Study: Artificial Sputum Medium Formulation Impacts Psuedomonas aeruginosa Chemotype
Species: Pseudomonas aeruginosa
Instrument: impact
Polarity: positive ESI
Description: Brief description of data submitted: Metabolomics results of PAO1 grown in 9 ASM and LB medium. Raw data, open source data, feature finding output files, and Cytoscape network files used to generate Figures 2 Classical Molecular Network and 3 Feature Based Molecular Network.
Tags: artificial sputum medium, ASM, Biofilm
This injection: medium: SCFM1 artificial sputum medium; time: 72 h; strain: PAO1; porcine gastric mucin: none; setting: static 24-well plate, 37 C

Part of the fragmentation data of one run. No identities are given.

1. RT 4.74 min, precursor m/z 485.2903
strong (>30%): 413.284 412.284 337.251
medium (5-30%): 470.291 431.301 430.294 414.292 338.257 320.243 319.244 241.193 227.143 225.163 215.178 213.163 211.146 209.132 201.163 187.148 185.133 173.134 159.117 158.080 147.116
weak (<5%): 468.244 456.249 452.281 450.226 339.255 295.203 243.174 237.164 229.162 197.133 107.085 93.069

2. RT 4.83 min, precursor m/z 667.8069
strong (>30%): 667.806
medium (5-30%): 659.818 658.807 658.314 646.300 642.300 641.786 633.846 624.298 613.375 594.288 587.278 572.244 529.134 520.719 519.272 488.303 486.732 486.184 482.128 472.891 468.706 446.816 427.197 424.179 392.068 359.190 354.141 330.150 251.120 211.144 198.135 147.116 131.083 113.070 95.060

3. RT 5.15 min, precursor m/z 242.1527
strong (>30%): 242.154 185.082 184.075 159.069 98.975
medium (5-30%): 199.102 198.092 186.089 172.075 160.073 160.017 158.995 140.001 116.986 100.971 99.979
weak (<5%): 214.086 196.061 187.097 186.145 183.011 173.086 170.060 169.930 168.081 166.087 162.056 160.048 158.063 144.048 131.972 101.028 101.005 97.026 86.937

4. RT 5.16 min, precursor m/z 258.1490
strong (>30%): 258.148 198.090 184.075 159.066 158.060 98.974
medium (5-30%): 248.026 244.173 213.109 212.103 199.093 189.077 188.067 187.060 186.054 185.082 183.066 177.006 176.069 175.063 174.056 172.076 162.055 160.074 156.964 156.078 155.980 154.066 146.058 144.045 139.995 132.957 132.043 130.067 129.069 115.950

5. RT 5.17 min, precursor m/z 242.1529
strong (>30%): 242.153 184.075 159.068 98.975
medium (5-30%): 199.101 198.092 185.082 172.077 168.081 160.073 130.064 116.986 99.978
weak (<5%): 196.112 186.091 161.075 160.992 159.100 158.059 156.970 140.000 111.914 108.087 100.972 97.994 92.063 72.076

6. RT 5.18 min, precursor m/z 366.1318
strong (>30%): 366.130
medium (5-30%): 335.108 330.073 324.059 314.090 309.165 308.088 286.072 285.043 282.137 270.104 268.098 253.105 227.109 225.014 221.055 211.919 204.055 198.090 191.139 163.007 159.075 152.052 142.939 136.057 123.043 120.042 118.067 95.023 79.023

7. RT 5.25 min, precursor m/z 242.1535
strong (>30%): 242.155 159.068 98.975
medium (5-30%): 199.098 198.093 186.089 185.081 184.077 173.081 172.075 160.073 158.995 158.059 99.979
weak (<5%): 228.035 214.130 213.113 209.128 207.037 185.049 178.993 175.065 174.045 161.960 160.992 146.062 142.948 140.962 139.013 137.134 130.088 119.019 108.039

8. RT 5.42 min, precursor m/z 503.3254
strong (>30%): 260.163 244.168
medium (5-30%): 261.167 245.172 242.154
weak (<5%): 262.171

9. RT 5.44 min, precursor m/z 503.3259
strong (>30%): 260.164 244.169
medium (5-30%): 261.168 245.173
weak (<5%): 242.155

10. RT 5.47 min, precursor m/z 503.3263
strong (>30%): 260.164 244.169
medium (5-30%): 261.168 245.172
weak (<5%): 246.177 242.153

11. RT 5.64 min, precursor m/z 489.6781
strong (>30%): 342.118 333.112 319.096 268.097
medium (5-30%): 489.679 370.097 343.121 334.114 328.103 314.086 305.082 280.065 269.103
weak (<5%): 342.063 335.109 329.105 324.053 320.102 298.076

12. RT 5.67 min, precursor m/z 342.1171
strong (>30%): 268.097
medium (5-30%): 340.363 326.046 298.048 269.100 212.106 184.114
weak (<5%): 336.843 328.085 328.041 327.093 324.047 318.048 316.052 314.050 313.132 313.070 305.079 300.035 299.115 298.075 296.039 294.042 284.090 270.104 245.089 233.048 231.082 225.078 217.883 213.113 207.128 186.222 177.113 166.920

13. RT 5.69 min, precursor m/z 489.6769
strong (>30%): 342.117 333.112
medium (5-30%): 489.678 334.114 328.101 319.096 314.086 305.081 268.096
weak (<5%): 388.106 370.096 343.120 329.104 320.100 298.075 280.063 269.100

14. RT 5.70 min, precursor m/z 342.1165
strong (>30%): 268.097
medium (5-30%): 269.100 212.106 184.113
weak (<5%): 342.120 340.354 328.089 327.085 326.047 324.235 316.047 314.047 296.035 288.055 284.092 270.108 256.047 213.107 186.219 97.105

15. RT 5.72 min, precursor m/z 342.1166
strong (>30%): 268.096
medium (5-30%): 340.355 326.042 325.228 324.229 270.099 269.102 241.112 212.109 184.114
weak (<5%): 330.042 330.022 328.033 319.096 314.081 302.064 301.118 299.051 298.077 296.039 279.979 267.091 260.141 257.112 244.102 240.226 240.096 234.012 227.113 215.991 189.031 187.133 173.049 162.072 123.117 111.083

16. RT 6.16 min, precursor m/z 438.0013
strong (>30%): 333.990 289.010
medium (5-30%): 424.237 337.172 334.993 332.981 318.987 307.024 302.012 300.002 291.003 290.012 283.133 276.933 268.178 260.103 199.064 146.061 122.059
weak (<5%): 416.223 378.652 313.131 303.119 301.021 289.299 286.984 279.039 274.995 262.980 244.171 231.953 201.003 155.080 148.195 135.119 130.052

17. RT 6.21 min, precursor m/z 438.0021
strong (>30%): 333.991 289.010
medium (5-30%): 335.996 301.008 300.001 295.193 293.000 290.012 274.998
weak (<5%): 394.217 378.990 378.188 362.181 359.223 331.224 307.023 291.010 286.995 277.223 276.930 274.976 260.973 245.055 233.106 230.066 214.954 206.949 184.080 175.012 164.065 148.059 115.977 95.085 84.079

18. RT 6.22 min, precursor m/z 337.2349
strong (>30%): 337.234
medium (5-30%): 290.116 274.976 262.036 260.167 256.967 237.965 232.095 217.960 210.086 205.133 191.105 170.996 155.144 127.075 106.996 104.999 95.086 83.085 69.044
weak (<5%): 255.198 251.133 241.230 207.116 200.114 187.145 184.073 178.051 178.009 152.999

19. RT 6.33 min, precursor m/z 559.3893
strong (>30%): 288.195 272.200 270.185
medium (5-30%): 289.199 273.204 271.188
weak (<5%): 292.166 274.210

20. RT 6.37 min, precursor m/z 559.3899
strong (>30%): 292.166 289.199 288.195 272.201 270.184
medium (5-30%): 294.182 293.170 286.183 273.203 271.188
weak (<5%): 557.252 525.295 514.167 470.749 454.523 428.250 425.294 323.161 308.125 307.178 297.216 289.012 274.206 272.290 265.059 261.081 255.059 214.144 191.074 190.029 169.046 165.092 153.089 150.100 133.068 115.048

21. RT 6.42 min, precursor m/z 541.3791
strong (>30%): 272.200 270.184
medium (5-30%): 483.248 273.205 271.186 184.074 104.104
weak (<5%): 539.146 484.270 481.270 473.232 462.967 445.811 341.865 296.899 284.167 271.133 267.969 267.088 252.965 244.174 238.106 235.919 187.110 186.127 186.090 183.103 176.107 172.079 168.008 146.983 143.116 132.988 128.071 113.096 98.983

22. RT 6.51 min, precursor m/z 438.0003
strong (>30%): 333.988 289.009
medium (5-30%): 377.978 335.986 334.989 307.020 300.002 294.942 290.010 289.826 287.011 281.068 276.930 274.993 83.053 64.978
weak (<5%): 409.672 399.133 394.860 390.847 341.103 332.987 298.008 291.006 273.099 266.952 247.015 238.074 232.068 226.128 223.094 184.077 183.149 140.068 134.089 101.073

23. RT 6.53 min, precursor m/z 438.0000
strong (>30%): 333.989 289.009
medium (5-30%): 335.985 320.996 307.017 300.002 293.000 290.014 276.935 79.026
weak (<5%): 402.179 396.231 377.976 365.185 344.089 342.311 334.989 332.990 301.013 294.917 287.010 269.205 260.055 257.017 255.968 248.936 243.957 243.077 166.063 157.080 146.061 140.071 138.137 128.949 111.078 81.071

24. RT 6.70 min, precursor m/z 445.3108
strong (>30%): 445.312
medium (5-30%): 231.095 191.976 70.064
weak (<5%): 430.152 406.129 370.200 350.046 341.205 337.111 302.171 291.015 255.120 244.165 242.143 211.001 184.075 161.131 142.018 119.085 110.058

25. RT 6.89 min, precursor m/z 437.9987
strong (>30%): 333.990 290.011 289.008
medium (5-30%): 377.983 376.986 340.323 335.978 334.993 320.996 307.024 301.007 299.998 291.001 288.003 287.013 274.992 272.999 266.961 263.122 235.943 201.970 192.980 184.068 159.091 134.094 132.989 111.120 84.081
weak (<5%): 364.062 322.052 278.933 247.104 228.980 173.960 127.060 89.058

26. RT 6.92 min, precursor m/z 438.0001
strong (>30%): 333.988 289.009
medium (5-30%): 422.516 335.155 334.991 332.981 308.021 307.018 301.010 300.003 290.010 274.993 166.095
weak (<5%): 436.208 421.252 337.202 335.986 319.181 315.135 287.021 273.945 272.199 272.007 267.240 230.957 227.116 225.149 221.114 208.148 195.121 169.972 162.907 146.060 135.126 123.122 102.060

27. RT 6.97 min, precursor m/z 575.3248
strong (>30%): 256.098
medium (5-30%): 509.340 452.246 405.280 401.169 373.304 361.168 313.125 299.161 288.196 258.100 257.102 252.244 197.152 186.025 176.143 163.114 146.065 136.063 124.100 124.085
weak (<5%): 573.336 513.740 474.795 372.292 312.109 268.998 264.114 257.067 253.159 193.160 181.122 151.147 144.084 108.043 97.100

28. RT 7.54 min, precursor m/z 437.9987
strong (>30%): 333.989 289.009
medium (5-30%): 397.260 396.172 387.325 351.255 334.990 324.070 312.178 307.021 306.004 299.997 293.003 290.993 290.011 286.094 281.157 279.157 276.929 274.988 232.961 232.063 231.953 227.945 203.179 172.960 169.968 145.100 140.066 120.001

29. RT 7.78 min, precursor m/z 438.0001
strong (>30%): 333.987 289.009
medium (5-30%): 421.804 334.995 332.987 302.012 300.003 299.255 291.012 290.000 276.988 274.992 274.260 255.127 232.959 227.192 193.055 191.039 181.121 169.964 163.146 152.052 146.060 132.074 123.118 121.095 89.061 85.028
weak (<5%): 403.168 288.980 284.977 274.941 195.090 156.966 107.085 92.048

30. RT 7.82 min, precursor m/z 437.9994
strong (>30%): 333.991 289.009
medium (5-30%): 334.990 308.022 307.022 305.993 302.007 301.013 300.004 290.012 286.256 284.980 273.122 264.237 250.930 231.951 221.052 185.034 181.084 155.957 121.100 109.066 95.059
weak (<5%): 385.345 375.983 325.094 301.195 279.110 277.946 273.997 271.151 212.053 181.122 147.926 133.084

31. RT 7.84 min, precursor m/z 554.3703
strong (>30%): 554.370
medium (5-30%): 537.343 357.191 237.145
weak (<5%): 538.397 469.349 447.303 419.238 414.218 407.271 389.264 379.977 341.144 313.199 313.100 309.112 305.154 302.161 272.200 270.182 269.101 268.094 260.168 258.918 253.889 240.134 231.103 212.133 211.129 210.081 186.123 172.075 169.111 130.083 87.044 58.035

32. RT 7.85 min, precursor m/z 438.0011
strong (>30%): 333.989 289.008
medium (5-30%): 376.969 334.995 307.021 301.010 299.998 292.235 291.004 290.014 276.970 276.929 274.995 232.063 169.974
weak (<5%): 347.222 335.973 335.410 331.971 322.188 320.236 318.385 301.138 294.944 289.990 233.036 227.002 201.967 176.081 168.012 154.964 145.064 141.065 137.099 101.079 95.088

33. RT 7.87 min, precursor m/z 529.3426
strong (>30%): 512.335 511.332 242.156
medium (5-30%): 529.338 527.326 514.344 495.306 413.218 402.226 386.186 385.193 357.200 343.138 339.294 327.110 301.096 300.085 286.179 271.186 270.185 260.169 258.151 244.171 243.155 232.061 188.072 174.055 172.075
weak (<5%): 513.332 497.328 302.105 288.137 214.120 186.996 171.136 85.066

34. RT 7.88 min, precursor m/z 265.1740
strong (>30%): 175.063 172.075 158.059
medium (5-30%): 200.107 198.089 186.092 184.076 180.066 174.054 173.074 165.069 159.067 135.121 133.053 130.066 119.040 103.053
weak (<5%): 225.075 223.973 221.043 212.112 187.101 176.062 171.064 160.069 159.048 136.063 128.049 123.078 110.094 96.996

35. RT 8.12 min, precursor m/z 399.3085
strong (>30%): 399.308
medium (5-30%): 380.388 352.186 327.141 324.186 312.279 297.920 293.847 283.257 240.224 201.017 188.072 185.117 184.892 168.069 151.150 111.123 83.084 67.056

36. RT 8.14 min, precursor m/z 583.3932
strong (>30%): 583.392
weak (<5%): 567.691 563.373 545.982 545.887 527.894 525.897 522.229 500.115 483.223 445.270 415.279 399.274 398.318 389.252 371.927 361.010 332.924 323.968 314.140 311.150 289.210 284.310 271.908 261.117 256.044 210.076 209.119 205.109 191.129 186.123 184.073 153.100 149.108 81.068 59.048

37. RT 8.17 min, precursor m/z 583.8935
strong (>30%): 583.895
medium (5-30%): 525.892 442.036 406.307 334.250 287.881 211.093 210.078
weak (<5%): 538.284 527.874 447.295 434.217 377.982 369.146 355.128 329.266 301.173 300.191 297.214 288.196 285.168 262.972 260.158 224.017 189.159 182.190 174.051 168.096 164.918 145.098 144.065 136.065 104.993

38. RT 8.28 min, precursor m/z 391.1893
strong (>30%): 391.189
medium (5-30%): 223.001 150.981 149.022 147.123
weak (<5%): 374.376 372.226 320.163 319.164 253.110 249.183 244.171 237.230 219.140 202.104 184.110 158.091 151.991 145.104 112.043

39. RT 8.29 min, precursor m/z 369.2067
strong (>30%): 369.207
medium (5-30%): 287.892 285.895 261.173 229.119 201.019 199.144 139.062 135.083
weak (<5%): 270.182 249.170 161.135 147.118 86.097

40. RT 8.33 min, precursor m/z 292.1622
strong (>30%): 159.068
medium (5-30%): 292.162 278.146 256.150 255.126 228.138 221.128 173.084 165.068 163.098 160.073
weak (<5%): 270.185 242.155 233.129 216.100 189.116 185.084 184.078 179.085 172.078 157.077 144.069
